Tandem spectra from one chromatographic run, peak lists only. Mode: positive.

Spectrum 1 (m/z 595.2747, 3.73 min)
126.0220 ... 18
208.0640 ... 10
227.1437 ... 5
317.2266 ... 6
335.2368 ... 20
336.2400 ... 9
353.2486 ... 4
460.2528 ... 8
461.2561 ... 5
478.2634 ... 14
479.2661 ... 7
518.2263 ... 5
536.2369 ... 11
554.2466 ... 100
555.2494 ... 15
572.2583 ... 6

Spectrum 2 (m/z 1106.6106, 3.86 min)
343.1655 ... 71
344.1729 ... 100
345.1761 ... 9
468.2490 ... 10
469.2565 ... 7
591.3188 ... 11
593.3337 ... 44
594.3353 ... 7

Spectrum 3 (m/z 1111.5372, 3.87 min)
126.0219 ... 40
159.1172 ... 6
199.1487 ... 8
208.0638 ... 14
209.1323 ... 16
227.1440 ... 15
227.1794 ... 7
319.2419 ... 17
337.2526 ... 43
338.2559 ... 11
343.1668 ... 14
344.1725 ... 38
345.1764 ... 27
346.1801 ... 11
462.2672 ... 100
463.2713 ... 24
480.2785 ... 29
481.2812 ... 5
498.2881 ... 11
593.3331 ... 10
594.3392 ... 10
595.3384 ... 8

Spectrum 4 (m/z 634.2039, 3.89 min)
148.0043 ... 12
520.2711 ... 10
536.2352 ... 100
537.2390 ... 17

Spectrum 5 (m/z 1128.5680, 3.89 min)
126.0220 ... 28
159.1167 ... 4
209.1324 ... 6
227.1439 ... 9
319.2407 ... 15
337.2527 ... 46
338.2558 ... 13
343.1653 ... 29
344.1703 ... 12
462.2675 ... 100
463.2686 ... 22
480.2772 ... 34
498.2883 ... 28
516.2990 ... 5

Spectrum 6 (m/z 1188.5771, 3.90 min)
343.1657 ... 77
344.1723 ... 100
345.1754 ... 12
468.2498 ... 11
469.2538 ... 4
591.3192 ... 8
592.3190 ... 11
593.3334 ... 58
594.3334 ... 10

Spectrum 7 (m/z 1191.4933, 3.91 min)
126.0223 ... 28
208.0633 ... 7
209.1319 ... 17
225.1635 ... 4
227.1432 ... 15
227.1788 ... 5
319.2420 ... 25
337.2526 ... 55
344.1745 ... 9
345.1793 ... 21
462.2689 ... 100
470.2649 ... 10
480.2781 ... 22
498.2881 ... 19
500.3392 ... 5
595.3510 ... 23
596.3567 ... 7
742.9577 ... 5
743.1013 ... 5

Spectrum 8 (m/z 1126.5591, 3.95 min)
126.0221 ... 36
208.0641 ... 10
227.1442 ... 6
319.2422 ... 10
337.2520 ... 44
406.8080 ... 5
462.2671 ... 100
463.2713 ... 7
478.2605 ... 5
480.2781 ... 34
496.2673 ... 6
498.2865 ... 37
516.2973 ... 21
533.3293 ... 6
564.2863 ... 5
679.8154 ... 5

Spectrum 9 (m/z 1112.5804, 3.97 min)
126.0220 ... 30
208.0638 ... 5
209.1324 ... 10
227.1443 ... 9
319.2430 ... 20
337.2525 ... 41
462.2675 ... 100
463.2699 ... 16
480.2784 ... 33
498.2888 ... 29
516.3004 ... 15
533.3246 ... 4

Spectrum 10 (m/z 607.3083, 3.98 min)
70.0655 ... 6
91.9283 ... 5
180.1021 ... 100
181.1062 ... 7
184.0742 ... 5
271.8080 ... 5
301.1544 ... 50
302.1584 ... 6
303.1710 ... 27
330.1542 ... 5
339.7960 ... 5
358.1531 ... 5
482.2299 ... 10

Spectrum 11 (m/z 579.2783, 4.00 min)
502.2298 ... 8
520.2415 ... 32
537.2354 ... 7
538.2510 ... 100
539.2532 ... 15
556.2625 ... 39

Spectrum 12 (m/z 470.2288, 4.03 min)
345.1448 ... 100
346.1486 ... 13
429.2617 ... 19

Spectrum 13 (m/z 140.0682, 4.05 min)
56.9653 ... 100
74.0967 ... 51
97.9915 ... 6
116.0019 ... 5
116.9650 ... 9
116.9723 ... 5
140.0683 ... 81

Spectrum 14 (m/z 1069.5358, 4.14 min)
91.9292 ... 4
126.0221 ... 15
148.0042 ... 27
319.2418 ... 4
337.2522 ... 17
395.2556 ... 11
413.2640 ... 6
462.2671 ... 26
463.2712 ... 5
484.2466 ... 5
500.2143 ... 100
501.2167 ... 10
516.1823 ... 6
518.2253 ... 26
536.2373 ... 13
538.2805 ... 18
554.2468 ... 42
555.2417 ... 4

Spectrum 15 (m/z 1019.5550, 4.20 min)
72.0919 ... 7
126.0221 ... 50
206.1231 ... 9
227.1441 ... 10
257.1476 ... 9
269.3182 ... 9
319.2414 ... 11
337.2525 ... 55
353.2499 ... 15
371.2593 ... 18
413.2166 ... 9
424.3054 ... 13
462.2676 ... 100
463.2733 ... 14
480.2767 ... 59
497.2809 ... 14
498.2820 ... 41
516.2908 ... 18

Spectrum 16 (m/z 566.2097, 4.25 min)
85.0647 ... 6
140.0680 ... 9
164.0492 ... 6
254.7794 ... 6
409.2054 ... 27
427.2165 ... 68
445.2270 ... 100
446.2301 ... 9
525.1835 ... 79
526.1864 ... 7
543.1944 ... 32
556.6663 ... 7
562.3604 ... 6

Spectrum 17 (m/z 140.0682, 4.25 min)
56.9653 ... 50
74.0967 ... 59
97.9913 ... 3
114.0890 ... 5
116.9651 ... 4
140.0683 ... 100

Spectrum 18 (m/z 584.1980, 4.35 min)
389.1565 ... 7
407.1668 ... 23
408.1801 ... 8
409.1830 ... 100
410.1838 ... 13
427.1931 ... 52
428.1955 ... 9
445.2045 ... 13
507.1517 ... 8
525.1606 ... 28
543.1698 ... 11

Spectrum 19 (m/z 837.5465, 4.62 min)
429.2615 ... 100
430.2649 ... 64
431.2741 ... 41
432.2794 ... 4
447.2725 ... 4

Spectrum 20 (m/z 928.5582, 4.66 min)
148.0040 ... 100
361.2495 ... 6
397.2716 ... 36
398.2743 ... 5
486.2652 ... 34
504.2755 ... 35
505.2791 ... 5
522.2861 ... 59
523.2888 ... 7

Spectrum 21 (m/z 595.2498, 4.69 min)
126.0219 ... 17
180.1020 ... 70
181.1053 ... 16
303.1693 ... 28
304.1741 ... 7
319.2427 ... 4
330.8526 ... 5
337.2518 ... 17
344.1722 ... 6
345.1782 ... 8
462.2676 ... 21
518.2022 ... 100
519.2045 ... 12
536.2139 ... 29
554.2236 ... 34
555.2249 ... 6

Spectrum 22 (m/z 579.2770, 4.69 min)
118.9926 ... 5
122.0713 ... 12
140.0687 ... 7
148.0040 ... 21
180.1036 ... 6
538.2517 ... 100
539.2537 ... 13
546.7163 ... 7

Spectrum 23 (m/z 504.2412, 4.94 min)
407.1671 ... 22
409.1825 ... 100
410.1851 ... 14
427.1927 ... 67
428.1965 ... 8
445.2045 ... 38
463.2149 ... 65
464.2196 ... 9
481.2235 ... 9

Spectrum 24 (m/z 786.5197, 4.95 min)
54.0776 ... 4
74.9461 ... 5
83.9739 ... 5
131.0722 ... 5
165.9942 ... 5
184.9077 ... 6
279.2312 ... 22
355.2638 ... 100
356.2649 ... 10
373.2728 ... 45
407.0494 ... 5
407.8837 ... 5

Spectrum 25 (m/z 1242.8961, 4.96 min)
337.2524 ... 6
355.2635 ... 100
356.2668 ... 10
373.2740 ... 65
374.2773 ... 7
391.2842 ... 4
426.3216 ... 25

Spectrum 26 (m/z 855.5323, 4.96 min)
429.2315 ... 7
447.2474 ... 100
448.2504 ... 12
465.2527 ... 58
466.2563 ... 7

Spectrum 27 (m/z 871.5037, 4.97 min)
389.1548 ... 5
407.1672 ... 21
408.1813 ... 9
409.1828 ... 100
410.1857 ... 12
425.1769 ... 7
426.1921 ... 8
427.1936 ... 64
428.1958 ... 8
445.2041 ... 33
462.2148 ... 5
463.2141 ... 32

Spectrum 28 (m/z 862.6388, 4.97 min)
355.2639 ... 13
356.2672 ... 4
373.2742 ... 4
417.2380 ... 6
454.3527 ... 100
455.3562 ... 13

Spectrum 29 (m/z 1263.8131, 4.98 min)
429.2318 ... 10
447.2432 ... 87
448.2451 ... 10
465.2527 ... 100
466.2561 ... 9

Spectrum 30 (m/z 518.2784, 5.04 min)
140.0682 ... 61
395.2243 ... 9
413.2376 ... 35
431.2466 ... 49
432.2501 ... 5
449.2578 ... 100
450.2608 ... 10
467.2683 ... 79
468.2709 ... 8
477.2537 ... 9
495.2650 ... 27

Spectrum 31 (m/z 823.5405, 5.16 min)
413.2368 ... 7
431.2436 ... 64
432.2505 ... 8
449.2574 ... 100
450.2599 ... 11

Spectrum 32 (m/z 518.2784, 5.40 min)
140.0681 ... 10
395.2275 ... 16
413.2362 ... 58
414.2388 ... 5
431.2469 ... 80
432.2502 ... 11
448.2443 ... 10
449.2575 ... 100
450.2607 ... 11
466.2557 ... 10
467.2678 ... 60
477.2527 ... 14
495.2623 ... 43
496.2680 ... 4

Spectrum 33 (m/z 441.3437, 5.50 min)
78.9753 ... 5
85.0285 ... 13
95.0856 ... 5
107.0857 ... 7
109.1012 ... 9
119.0858 ... 10
149.0957 ... 9
165.0914 ... 10
441.3441 ... 100

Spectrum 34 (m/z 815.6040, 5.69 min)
213.1640 ... 5
337.2522 ... 14
369.2789 ... 100
370.2837 ... 12
387.2896 ... 32

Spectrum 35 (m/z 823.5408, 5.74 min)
413.2367 ... 20
431.2534 ... 100
432.2570 ... 10
449.2578 ... 46
450.2633 ... 6
467.2676 ... 7

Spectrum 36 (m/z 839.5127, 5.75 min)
409.1825 ... 18
410.1980 ... 8
411.1986 ... 100
412.2019 ... 12
427.1932 ... 15
428.2094 ... 7
429.2091 ... 84
430.2120 ... 10
447.2197 ... 9

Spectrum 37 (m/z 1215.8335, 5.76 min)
413.2343 ... 24
431.2480 ... 69
432.2521 ... 4
447.2416 ... 11
449.2578 ... 100
450.2602 ... 10
467.2674 ... 16
823.5306 ... 5

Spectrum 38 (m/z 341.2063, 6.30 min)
52.0388 ... 2
62.9822 ... 13
95.0855 ... 3
123.1160 ... 2
153.1283 ... 2
166.9648 ... 2
323.1974 ... 17
341.2068 ... 100

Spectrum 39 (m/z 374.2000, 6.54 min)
77.8826 ... 4
90.9767 ... 11
216.9846 ... 5
300.9657 ... 4
333.1725 ... 43
339.1919 ... 7
351.1849 ... 100
355.2611 ... 11
356.2680 ... 6
369.1955 ... 27
374.1991 ... 5

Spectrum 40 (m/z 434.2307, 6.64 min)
63.0367 ... 4
70.9924 ... 4
80.9481 ... 4
90.9767 ... 23
135.0808 ... 17
220.9356 ... 13
229.7892 ... 5
324.0950 ... 5
335.1657 ... 8
392.1155 ... 5
434.2322 ... 100

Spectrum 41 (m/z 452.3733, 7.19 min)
60.9577 ... 6
81.0697 ... 8
90.9766 ... 8
113.0004 ... 18
137.0596 ... 100
158.1690 ... 7
169.0264 ... 49
177.0913 ... 11
251.1909 ... 6
321.3972 ... 7
417.3348 ... 7

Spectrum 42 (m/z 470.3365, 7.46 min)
213.0885 ... 5
321.2763 ... 48
322.2799 ... 4
470.3369 ... 100

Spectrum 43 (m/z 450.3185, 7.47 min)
61.9125 ... 6
90.9767 ... 30
116.0559 ... 6
151.0753 ... 48
153.0547 ... 100
154.0583 ... 9
169.0272 ... 8
169.1602 ... 7
308.8892 ... 7
360.3245 ... 14
379.0595 ... 9
382.9163 ... 7
403.3186 ... 14
404.3194 ... 9
431.3530 ... 12
450.3212 ... 52

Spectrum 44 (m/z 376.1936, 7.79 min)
90.9768 ... 9
331.1342 ... 5
333.1509 ... 23
334.1674 ... 4
335.1663 ... 100
336.1703 ... 14

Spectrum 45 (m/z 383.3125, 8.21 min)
52.9441 ... 5
59.0498 ... 8
69.0704 ... 6
80.9480 ... 45
81.0706 ... 8
107.9671 ... 8
163.9924 ... 7
184.8891 ... 36
191.0014 ... 14
205.0156 ... 7
280.3480 ... 7
336.8968 ... 8
383.3159 ... 100

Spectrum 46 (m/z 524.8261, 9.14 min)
61.0029 ... 5
80.9484 ... 6
90.9767 ... 6
136.9406 ... 6
184.8890 ... 100
252.8761 ... 72
277.8656 ... 6
302.0239 ... 6
320.8634 ... 39
507.4131 ... 9

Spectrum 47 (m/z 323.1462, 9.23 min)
50.0673 ... 2
64.9544 ... 3
64.9779 ... 3
87.0438 ... 3
118.8874 ... 4
128.9567 ... 3
186.8884 ... 6
250.8392 ... 4
251.1265 ... 10
307.1251 ... 3
316.2772 ... 3
323.1461 ... 100

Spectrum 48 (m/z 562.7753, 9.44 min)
90.9767 ... 100
158.9643 ... 41
226.9516 ... 15
257.7949 ... 4
550.0217 ... 5
556.7521 ... 4

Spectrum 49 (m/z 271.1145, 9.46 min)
63.9596 ... 3
75.8755 ... 3
135.0027 ... 30
162.9979 ... 5
184.8891 ... 22
225.1082 ... 4
271.1152 ... 100

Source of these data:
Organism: Mus musculus
MS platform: Q Exactive
Preparation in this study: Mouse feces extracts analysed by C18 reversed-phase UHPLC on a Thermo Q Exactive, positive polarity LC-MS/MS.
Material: feces
Genotype: Fpr1 knockout
Medium: high-fat diet
Study: SEED - Fpr1
Repository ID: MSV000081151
